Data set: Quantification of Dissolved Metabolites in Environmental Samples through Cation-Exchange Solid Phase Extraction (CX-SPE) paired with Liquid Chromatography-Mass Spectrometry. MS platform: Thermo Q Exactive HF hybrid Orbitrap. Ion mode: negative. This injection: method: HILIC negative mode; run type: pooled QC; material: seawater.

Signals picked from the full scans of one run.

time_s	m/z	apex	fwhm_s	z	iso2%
288	154.947	4.3e5	113	-	-
289	227.997	9.9e5	43	1	-
289	87.044	3.5e5	50	-	-
291	65.013	8.7e5	38	-	-
292	96.976	7.5e5	41	-	-
292	166.018	4.8e5	23	1	-
293	101.023	1.2e6	53	-	-
294	130.040	4.2e5	8	-	-
295	114.935	5.0e5	5	-	-
298	235.954	3.6e5	16	-	-
302	134.046	9.8e5	32	-	-
304	94.029	1.2e6	17	1	-
307	121.051	3.7e5	5	-	-
309	65.013	7.1e5	5	-	-
313	62.996	3.1e6	14	-	-
315	126.904	1.2e6	8	-	-
315	61.001	3.6e5	4	-	-
316	114.935	5.2e5	58	-	-
316	121.051	3.7e5	4	-	-
317	179.087	1.3e6	25	-	-
317	61.861	4.9e5	12	-	-
320	126.904	1.7e6	15	-	-
321	61.978	1.3e6	14	-	-
321	132.056	5.2e5	9	-	-
321	145.051	5.1e5	11	-	-
324	61.961	4.9e5	12	-	-
324	121.051	4.1e5	10	-	-
325	106.040	7.5e6	11	-	-
325	107.035	1.2e6	12	-	-
325	91.029	5.4e5	11	-	-
325	92.024	4.9e5	11	-	-
326	61.978	1.5e6	5	-	-
331	61.861	8.0e5	17	-	-
334	130.040	5.5e5	7	-	-
334	515.175	3.3e5	31	-	-
335	61.979	2.0e6	15	-	-
336	106.040	1.4e7	6	1	-
336	107.035	2.5e6	6	-	-
336	65.013	1.1e6	6	-	-
336	92.024	9.6e5	6	-	-
336	145.051	7.4e5	6	-	-
336	121.051	6.1e5	8	-	-
336	131.036	5.7e5	7	-	-
336	133.051	5.5e5	6	-	-
336	186.078	5.4e5	8	-	-
336	90.009	5.2e5	6	-	-
336	163.062	4.9e5	8	-	-
336	157.051	4.5e5	11	-	-
336	183.037	4.4e5	30	-	-
336	148.051	4.4e5	7	-	-
336	136.051	3.8e5	9	-	-
336	118.040	3.7e5	13	-	-
337	248.894	1.2e6	20	-	-
338	146.965	5.2e6	39	-	-
339	250.892	5.1e5	19	-	-
340	61.987	7.7e8	29	1	1
340	62.984	3.7e6	28	-	-
340	273.077	3.3e6	25	1	-
340	124.983	1.2e6	31	-	-
343	166.017	1.2e6	4	-	-
343	179.087	3.8e6	5	1	-
343	190.002	5.7e5	7	2	-
343	180.094	5.3e5	6	-	-
343	256.237	4.9e5	158	-	-
344	169.098	4.4e5	159	-	-
345	235.954	4.0e5	10	-	-
345	187.007	3.6e5	7	-	-
346	103.039	7.1e5	9	1	-
347	106.040	1.3e7	13	1	-
347	83.024	2.3e6	19	1	-
347	109.040	1.6e6	13	1	-
347	65.013	1.4e6	7	-	-
347	91.029	1.3e6	19	1	-
347	82.040	1.2e6	13	-	-
347	92.024	9.9e5	9	-	-
347	145.051	8.6e5	7	-	-
347	120.056	6.2e5	11	-	-
347	81.045	6.0e5	13	-	-
347	133.051	5.7e5	13	-	-
347	68.013	5.3e5	12	-	-
347	110.035	5.0e5	10	-	-
347	148.051	4.9e5	10	-	-
347	136.051	4.6e5	19	-	-
347	105.045	4.5e5	4	-	-
347	66.009	4.2e5	8	-	-
347	82.029	4.2e5	19	-	-
347	118.040	4.2e5	19	-	-
347	147.067	3.6e5	13	-	-
347	122.035	3.4e5	13	-	-
348	150.067	3.4e5	19	-	-
358	200.002	2.1e6	12	1	5
359	114.935	3.7e5	13	-	-
361	89.023	1.7e6	15	1	-
361	123.056	3.7e5	20	-	-
367	107.043	5.1e5	12	-	-
367	171.067	4.3e5	52	-	-
367	110.035	3.6e5	12	-	-
367	147.067	3.6e5	11	-	-
367	124.051	3.4e5	32	-	-
373	101.023	1.7e7	52	1	-
380	111.019	3.6e5	23	-	-
383	65.013	8.8e5	9	-	-
384	96.976	7.9e5	81	-	-
395	163.062	3.4e5	9	-	-
395	132.056	1.1e6	6	1	4
395	91.029	9.0e5	19	-	-
395	120.056	6.9e5	6	1	-
395	121.051	5.7e5	9	-	-
395	130.040	5.5e5	6	-	-
395	133.051	4.5e5	9	-	-
395	118.040	4.1e5	5	-	-
395	134.035	4.1e5	18	-	-
395	159.067	3.6e5	9	-	-
405	80.964	5.3e5	84	-	-
411	411.091	3.8e5	14	-	-
412	200.002	4.6e7	12	1	4
412	221.984	5.6e5	14	1	-
415	135.030	3.6e5	17	-	-
419	188.004	4.5e5	17	-	-
419	130.087	3.7e5	12	-	-
423	131.036	3.6e5	14	-	-
427	206.047	5.2e5	213	-	-
427	182.994	3.4e5	14	-	-
434	61.987	2.8e6	5	-	-
434	122.975	4.8e5	91	-	-
440	155.009	1.8e6	15	-	-
440	111.019	1.2e6	15	1	-
443	61.987	1.8e7	3	-	-
443	107.035	2.1e6	5	1	-
443	132.056	9.6e5	5	1	-
443	121.051	9.4e5	4	-	-
443	145.051	7.0e5	5	1	-
443	171.067	5.9e5	4	-	-
443	131.036	5.3e5	4	-	-
443	157.051	5.0e5	4	-	-
443	148.051	3.9e5	5	-	-
443	133.051	3.8e5	5	-	-
443	130.040	3.7e5	14	-	-
443	118.040	3.4e5	5	-	-
443	66.009	3.4e5	5	-	-
443	163.062	3.6e5	5	1	-
445	214.018	4.3e5	11	1	-
448	128.034	1.5e6	11	1	-
450	103.039	2.9e6	17	1	-
451	124.991	1.9e6	10	1	5
451	139.006	4.4e5	155	-	-
459	137.024	4.5e5	11	-	-
461	255.233	3.0e6	558	-	-
463	61.987	2.7e6	19	-	-
467	172.991	5.0e6	11	1	5
468	96.976	7.8e5	81	-	-
475	228.034	8.8e5	14	1	4
480	75.008	5.8e5	177	-	-
481	61.987	2.6e6	8	-	-
485	139.965	1.2e6	13	1	-
485	96.959	9.1e5	14	-	-
488	80.964	6.4e5	99	-	-
489	61.987	2.9e6	18	-	-
490	172.958	2.8e6	59	-	-
490	154.947	1.2e6	60	-	-
490	170.996	5.1e5	127	-	-
494	232.925	3.8e5	47	-	-
495	93.045	4.6e5	13	-	-
496	137.035	6.2e5	13	1	-
496	208.935	3.7e5	58	-	-
498	138.022	4.5e5	11	-	-
504	61.996	3.3e5	13	-	-
507	80.916	2.2e7	11	-	-
507	78.918	1.8e7	11	-	-
507	140.919	2.0e6	11	-	-
507	330.862	6.3e5	13	1	105
509	142.917	2.0e6	12	-	-
509	254.882	1.4e6	12	-	-
509	252.885	1.3e6	12	-	-
509	182.825	5.7e5	12	-	-
517	61.987	2.4e6	21	-	-
518	154.947	1.2e6	8	-	-
523	248.974	3.1e7	24	1	-
523	166.054	2.3e7	466	1	-
523	107.035	4.7e6	3	1	-
523	132.056	2.5e6	3	1	-
523	121.051	1.7e6	3	-	-
523	109.040	1.5e6	6	-	-
523	145.051	1.4e6	3	1	-
523	171.067	1.3e6	3	-	-
523	131.036	1.3e6	3	-	-
523	133.051	1.1e6	3	-	-
523	82.040	1.0e6	4	-	-
523	157.051	9.9e5	3	-	-
523	130.040	9.6e5	3	-	-
523	120.056	9.4e5	5	-	-
523	146.072	9.0e5	3	-	-
523	118.040	8.7e5	3	-	-
523	148.051	8.1e5	4	-	-
523	134.035	7.5e5	4	-	-
523	147.067	7.3e5	3	-	-
523	159.067	7.1e5	3	-	-
523	163.062	6.9e5	4	-	-
523	90.009	6.6e5	3	-	-
523	146.965	6.0e5	4	-	-
523	122.035	5.8e5	4	-	-
523	66.009	5.8e5	4	-	-
523	175.062	5.7e5	4	-	-
523	173.083	5.6e5	3	-	-
523	136.051	5.3e5	5	-	-
523	186.078	5.2e5	4	-	-
523	135.067	4.7e5	3	-	-
523	139.965	4.6e5	3	-	-
523	200.094	4.5e5	5	-	-
523	150.067	4.4e5	5	-	-
523	198.078	4.4e5	3	-	-
523	172.062	4.2e5	3	-	-
523	189.078	4.2e5	3	-	-
523	144.056	4.1e5	3	-	-
523	162.067	3.9e5	4	-	-
523	202.073	3.4e5	3	-	-
523	177.078	3.4e5	4	-	-
526	155.001	1.4e6	12	-	-
526	170.996	5.2e5	60	1	-
529	167.997	8.3e5	11	1	4
529	165.981	6.0e5	11	-	-
530	61.987	2.5e6	5	-	-
531	154.947	1.3e6	15	-	-
533	80.964	6.1e5	33	-	-
535	61.987	2.6e6	5	-	-
536	79.956	3.5e5	9	-	-
538	137.986	1.3e7	14	1	5
540	120.959	5.3e5	14	-	-
544	61.996	3.4e5	11	-	-
545	61.987	2.4e6	5	-	-
546	173.957	3.5e5	43	-	-
549	61.987	2.4e6	13	-	-
549	154.947	1.5e6	20	-	-
550	172.958	3.3e6	43	-	-
550	96.976	8.4e5	122	-	-
558	286.913	1.1e6	22	-	-
558	187.109	5.5e5	12	1	-
558	288.910	4.9e5	22	-	-
559	187.097	5.0e5	25	1	-
563	88.003	7.2e5	9	-	-
564	169.834	4.0e5	17	-	-
564	167.836	3.4e5	19	-	-
565	134.894	3.5e5	15	-	-
568	208.935	4.9e6	16	-	-
568	246.058	2.6e6	13	1	36
568	210.932	2.0e6	16	-	-
568	96.969	1.3e6	12	-	-
568	92.927	1.2e6	12	-	-
568	94.924	8.5e5	12	-	-
568	98.966	5.4e5	12	-	-
568	80.964	9.5e5	32	-	-
568	196.065	8.2e5	14	1	5
568	209.934	4.5e5	16	-	-
568	132.867	4.1e5	18	-	-
569	61.987	3.0e6	12	-	-
577	61.987	2.2e7	4	-	-
577	106.040	7.3e6	15	1	2
577	107.035	3.8e6	5	1	-
577	132.056	2.0e6	6	1	-
577	121.051	1.3e6	5	1	29
577	145.051	1.2e6	6	1	4
577	82.040	1.0e6	6	-	-
577	91.029	1.0e6	15	1	-
577	131.036	8.5e5	6	1	18
577	66.009	8.0e5	5	-	-
577	146.965	7.9e5	5	-	-
577	171.067	7.6e5	6	1	-
577	133.051	7.1e5	5	-	-
577	148.051	6.9e5	6	1	-
577	163.062	6.7e5	6	-	-
577	136.051	6.1e5	6	1	-
577	157.051	6.0e5	7	1	-
577	130.040	5.7e5	4	1	11
577	134.035	5.6e5	6	1	-
577	159.067	5.5e5	5	1	-
577	105.045	5.4e5	11	-	-
577	118.040	5.3e5	7	-	-
577	122.035	5.3e5	5	-	-
577	90.009	4.7e5	4	-	-
577	150.067	4.5e5	6	-	-
577	186.078	4.2e5	6	-	-
577	147.067	4.2e5	6	-	-
577	206.047	3.9e5	86	-	-
577	175.062	3.9e5	5	-	-
577	146.072	3.8e5	6	-	-
577	108.019	3.5e5	5	-	-
578	65.013	8.0e5	6	-	-
578	92.024	7.4e5	6	-	-
578	120.056	6.6e5	15	1	8
578	189.078	3.8e5	6	-	-
578	110.035	3.5e5	14	-	-
580	61.001	5.1e5	103	-	-
580	82.029	4.2e5	25	-	-
585	141.066	9.7e5	11	1	6
592	135.029	1.1e6	10	1	-
605	61.987	4.6e6	8	-	-
607	176.994	4.3e5	13	2	-
612	230.013	1.6e6	11	1	-
612	61.987	3.2e6	8	-	-
615	120.056	5.5e5	41	-	-
617	124.007	6.3e5	8	-	-
617	103.039	5.8e5	10	1	-
622	128.032	1.7e6	12	1	5
625	95.975	9.0e5	9	-	-
630	61.987	2.6e6	5	-	-
630	128.032	6.6e5	5	-	-
633	61.987	2.7e6	8	-	-
637	129.019	1.1e6	15	1	-
637	85.028	3.4e5	19	-	-
648	61.987	3.8e6	11	-	-
651	80.964	5.3e5	79	-	-
652	100.985	4.6e5	85	-	-
655	96.976	9.2e5	175	-	-
655	195.051	8.4e5	12	1	-
656	173.957	5.5e5	181	-	-
656	71.013	3.5e5	17	-	-
660	115.003	1.4e6	16	1	-
661	61.987	2.4e6	18	-	-
665	120.056	7.3e5	23	1	-
665	131.036	6.8e5	5	1	25
665	105.045	5.9e5	29	-	-
665	130.040	5.9e5	11	-	-
665	90.009	3.6e5	4	-	-
667	94.980	2.7e7	668	-	-
667	76.969	3.9e6	467	-	-
667	95.979	1.4e6	460	-	-
671	61.987	2.3e6	6	-	-
671	154.947	2.3e6	188	-	-
674	61.987	2.4e6	15	-	-
679	172.958	5.2e6	189	1	7
679	232.925	9.1e5	171	-	-
680	190.991	6.9e5	17	2	-
690	61.987	2.0e6	10	-	-
693	351.042	1.5e6	18	1	-
696	165.019	3.4e6	19	1	-
698	121.029	1.2e6	19	1	-
704	118.040	4.2e5	9	1	-
704	90.009	3.4e5	15	-	-
713	105.045	4.7e5	19	-	-
714	82.029	4.3e5	36	-	-
714	122.035	3.4e5	18	-	-
718	188.056	4.3e5	14	1	-
722	100.985	5.2e5	103	-	-
731	61.987	2.3e6	5	-	-
732	132.029	3.8e5	15	-	-
735	105.045	4.4e5	27	-	-
738	229.018	7.1e5	19	1	6
750	122.035	3.8e5	9	-	-
758	122.035	3.5e5	7	-	-
758	66.009	3.4e5	6	-	-
759	353.150	4.0e6	11	1	2
759	352.147	5.6e5	11	-	-
762	147.029	4.2e5	48	1	-
762	389.127	3.9e5	11	-	-
765	122.035	3.4e5	11	1	-
767	105.045	4.4e5	23	-	-
768	61.987	2.1e6	19	-	-
770	121.044	7.4e6	10	1	1
770	117.018	5.2e6	11	1	-
770	77.054	5.9e5	10	-	-
770	73.028	5.1e5	11	-	-
771	171.016	8.1e5	10	1	4
774	96.959	3.6e5	18	-	-
784	135.944	5.5e5	184	-	-
784	162.960	5.0e5	160	-	-
786	100.985	5.3e5	22	-	-
787	96.959	3.7e5	12	-	-
792	131.036	4.8e5	16	-	-
792	105.045	4.5e5	15	-	-
792	122.035	3.9e5	16	-	-
793	96.976	5.3e5	46	-	-
800	103.003	5.9e5	12	1	-
803	61.987	1.9e6	98	-	-
805	165.019	8.4e5	45	1	-
812	96.959	4.7e5	26	-	-
814	133.013	2.9e6	26	1	-
816	228.932	5.6e5	159	-	-
816	188.939	3.5e5	169	-	-
823	100.985	5.0e5	17	-	-
829	105.045	4.3e5	20	-	-
829	122.967	3.7e5	273	-	-
829	122.035	3.6e5	27	-	-
842	200.986	3.6e5	13	1	-
845	122.035	3.3e5	7	-	-
850	100.985	5.3e5	41	-	-
856	118.040	4.3e5	33	-	-
857	91.029	1.0e6	59	1	-
857	145.051	8.8e5	59	1	6
857	120.056	6.0e5	53	-	-
857	131.036	5.9e5	30	-	-
857	92.024	5.6e5	33	-	-
857	136.051	5.3e5	27	-	-
857	121.051	5.2e5	60	1	-
857	105.045	5.0e5	55	-	-
857	122.035	4.3e5	4	-	-
861	96.976	4.8e5	48	-	-
862	155.988	1.5e6	4	-	-
866	99.989	4.5e6	11	1	-
867	200.986	2.4e7	12	1	4
867	155.988	2.2e6	9	1	5
